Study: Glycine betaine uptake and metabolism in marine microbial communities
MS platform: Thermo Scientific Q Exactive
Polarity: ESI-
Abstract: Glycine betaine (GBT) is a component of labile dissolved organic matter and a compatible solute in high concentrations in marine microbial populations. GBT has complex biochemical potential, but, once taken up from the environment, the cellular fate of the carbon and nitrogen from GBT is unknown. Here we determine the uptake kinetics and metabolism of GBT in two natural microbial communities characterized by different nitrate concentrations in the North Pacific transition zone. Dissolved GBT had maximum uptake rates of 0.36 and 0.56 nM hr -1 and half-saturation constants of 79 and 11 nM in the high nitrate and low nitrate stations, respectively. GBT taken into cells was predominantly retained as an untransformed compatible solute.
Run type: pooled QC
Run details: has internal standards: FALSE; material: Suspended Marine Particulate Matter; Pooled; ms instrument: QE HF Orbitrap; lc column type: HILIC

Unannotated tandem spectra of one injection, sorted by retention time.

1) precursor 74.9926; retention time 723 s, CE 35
strong (>30%): 74.993
medium (5-30%): 59.966
weak (<5%): 55.000

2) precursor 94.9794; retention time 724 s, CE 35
strong (>30%): 76.969 94.979

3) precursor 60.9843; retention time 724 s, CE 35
strong (>30%): 60.992
weak (<5%): 60.967

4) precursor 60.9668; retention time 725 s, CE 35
strong (>30%): 60.992

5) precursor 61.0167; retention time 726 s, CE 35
strong (>30%): 60.992

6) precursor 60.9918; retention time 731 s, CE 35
strong (>30%): 60.992

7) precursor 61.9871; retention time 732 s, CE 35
strong (>30%): 61.987
medium (5-30%): 61.995

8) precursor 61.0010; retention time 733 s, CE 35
strong (>30%): 60.992

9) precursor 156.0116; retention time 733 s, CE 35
strong (>30%): 92.049 156.012
medium (5-30%): 79.980
weak (<5%): 78.972

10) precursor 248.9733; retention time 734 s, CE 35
strong (>30%): 248.973

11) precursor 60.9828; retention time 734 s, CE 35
strong (>30%): 60.992

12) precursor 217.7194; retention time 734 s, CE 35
strong (>30%): 91.920 113.882 153.103 164.017

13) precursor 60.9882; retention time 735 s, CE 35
strong (>30%): 60.992

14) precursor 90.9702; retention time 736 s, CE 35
strong (>30%): 74.990 90.970
medium (5-30%): 50.002 59.966

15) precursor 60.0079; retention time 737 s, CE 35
strong (>30%): 59.984 60.008

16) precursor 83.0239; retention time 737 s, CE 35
strong (>30%): 83.024
weak (<5%): 57.237 60.485 60.629 67.392 68.000 75.143

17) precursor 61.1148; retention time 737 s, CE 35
strong (>30%): 60.992

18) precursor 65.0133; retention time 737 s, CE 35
strong (>30%): 65.013
weak (<5%): 53.486 58.974 59.075

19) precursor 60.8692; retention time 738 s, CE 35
strong (>30%): 60.992

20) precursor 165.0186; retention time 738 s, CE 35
strong (>30%): 121.028
weak (<5%): 165.019

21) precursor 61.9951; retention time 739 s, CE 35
strong (>30%): 61.987
medium (5-30%): 61.995

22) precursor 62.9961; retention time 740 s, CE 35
strong (>30%): 62.996

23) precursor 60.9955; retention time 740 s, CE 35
strong (>30%): 60.992

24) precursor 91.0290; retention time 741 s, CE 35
strong (>30%): 50.002 74.990 91.029
medium (5-30%): 59.966

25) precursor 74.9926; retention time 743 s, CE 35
strong (>30%): 74.993
medium (5-30%): 59.966
weak (<5%): 51.074 59.148 62.212 67.941

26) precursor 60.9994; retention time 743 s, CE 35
strong (>30%): 60.992

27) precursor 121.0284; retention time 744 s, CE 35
strong (>30%): 77.053 121.028
medium (5-30%): 76.985 93.033 95.023

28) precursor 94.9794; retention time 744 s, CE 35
strong (>30%): 76.969 94.979

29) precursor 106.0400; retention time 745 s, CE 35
strong (>30%): 106.040
medium (5-30%): 64.018 65.013
weak (<5%): 52.933 53.013 59.995 62.919 78.044

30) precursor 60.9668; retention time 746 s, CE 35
strong (>30%): 60.992

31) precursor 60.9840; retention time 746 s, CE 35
strong (>30%): 60.992

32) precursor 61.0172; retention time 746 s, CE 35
strong (>30%): 60.992

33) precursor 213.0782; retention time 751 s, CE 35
strong (>30%): 64.969 213.078
medium (5-30%): 63.961 92.049 93.053 136.043 142.004 147.100 149.116
weak (<5%): 65.968 137.046 141.001 156.012 157.015

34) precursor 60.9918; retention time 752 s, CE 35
strong (>30%): 60.992

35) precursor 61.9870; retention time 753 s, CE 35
strong (>30%): 61.987
medium (5-30%): 61.995

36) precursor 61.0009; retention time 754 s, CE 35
strong (>30%): 60.992
weak (<5%): 60.967

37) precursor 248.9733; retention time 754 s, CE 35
strong (>30%): 248.973
weak (<5%): 217.720

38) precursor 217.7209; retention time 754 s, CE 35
strong (>30%): 52.623 54.370 54.583 58.746 63.174 69.103 75.524 104.276 111.106 115.426 153.029 153.510 161.553

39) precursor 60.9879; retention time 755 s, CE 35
strong (>30%): 60.992

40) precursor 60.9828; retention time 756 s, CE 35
strong (>30%): 60.992

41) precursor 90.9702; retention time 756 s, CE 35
strong (>30%): 50.002 74.990 90.970
medium (5-30%): 59.966

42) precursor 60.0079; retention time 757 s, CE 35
strong (>30%): 59.984 60.008

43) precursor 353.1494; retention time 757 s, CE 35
strong (>30%): 61.019 74.023 92.033 105.037 123.047
medium (5-30%): 118.040
weak (<5%): 87.026 89.042

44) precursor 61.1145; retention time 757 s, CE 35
strong (>30%): 60.992

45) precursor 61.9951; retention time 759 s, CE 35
strong (>30%): 61.987
medium (5-30%): 61.995

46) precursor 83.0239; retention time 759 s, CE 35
strong (>30%): 83.024
weak (<5%): 51.013 63.928 65.013

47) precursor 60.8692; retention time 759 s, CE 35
strong (>30%): 60.992

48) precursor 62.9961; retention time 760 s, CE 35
strong (>30%): 62.996

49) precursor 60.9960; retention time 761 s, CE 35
strong (>30%): 60.992

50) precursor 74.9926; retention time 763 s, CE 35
strong (>30%): 74.993
weak (<5%): 59.966

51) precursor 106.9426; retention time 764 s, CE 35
strong (>30%): 65.013
medium (5-30%): 64.005 66.008 103.919 106.943

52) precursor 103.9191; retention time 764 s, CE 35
strong (>30%): 103.919
medium (5-30%): 74.051 79.107 87.998

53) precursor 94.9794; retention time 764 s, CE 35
strong (>30%): 76.969 94.979

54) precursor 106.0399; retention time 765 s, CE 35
strong (>30%): 106.040
medium (5-30%): 64.018 65.013
weak (<5%): 59.995

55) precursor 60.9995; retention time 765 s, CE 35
strong (>30%): 60.992
weak (<5%): 60.967

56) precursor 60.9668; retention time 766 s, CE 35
strong (>30%): 60.992

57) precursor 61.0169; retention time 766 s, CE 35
strong (>30%): 60.992
weak (<5%): 60.967

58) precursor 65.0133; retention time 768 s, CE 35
strong (>30%): 65.013
weak (<5%): 50.319 52.851 56.319 60.596 60.673

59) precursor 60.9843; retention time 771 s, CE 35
strong (>30%): 60.992

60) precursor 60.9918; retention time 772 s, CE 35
strong (>30%): 60.992
